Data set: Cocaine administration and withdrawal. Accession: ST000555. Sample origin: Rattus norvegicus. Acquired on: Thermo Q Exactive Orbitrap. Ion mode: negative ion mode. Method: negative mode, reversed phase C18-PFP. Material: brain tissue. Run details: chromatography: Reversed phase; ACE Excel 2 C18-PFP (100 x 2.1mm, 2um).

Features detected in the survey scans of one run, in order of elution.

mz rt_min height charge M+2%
380.1 0.54 1.2e4 - -
339.0 0.54 8.2e3 - -
356.0 0.54 5.6e3 - -
298.0 0.55 2.5e4 - -
304.0 0.55 2.1e4 1 -
340.0 0.55 1.6e4 - -
127.0 0.55 1.0e4 - -
205.1 0.56 2.7e4 1 -
185.0 0.56 1.3e4 - -
167.0 0.56 8.7e3 - -
191.1 0.56 7.0e3 - -
381.1 0.56 6.1e3 - -
579.0 0.57 1.5e4 1 -
133.0 0.58 2.4e4 - -
153.0 0.58 1.6e4 - -
139.0 0.58 6.8e3 - -
282.1 0.59 2.8e4 - -
454.1 0.59 2.4e4 - -
560.0 0.59 2.2e4 - -
103.0 0.59 1.7e4 - -
586.3 0.59 9.6e3 - -
386.9 0.59 2.9e4 - -
528.7 0.59 2.7e4 1 -
562.4 0.59 2.1e4 - -
569.7 0.59 2.0e4 - -
390.2 0.59 1.8e4 - -
115.0 0.59 1.4e4 - -
372.0 0.59 1.2e4 - -
601.0 0.59 1.2e4 - -
130.1 0.59 9.7e3 - -
461.0 0.59 7.6e3 - -
326.9 0.59 7.2e3 - -
626.6 0.59 6.6e3 - -
424.8 0.59 6.2e3 - -
231.0 0.59 6.1e3 - -
319.1 0.59 5.9e3 - -
417.1 0.59 5.5e3 - -
629.7 0.60 4.2e4 - -
175.1 0.60 4.2e4 - -
672.6 0.60 4.1e4 - -
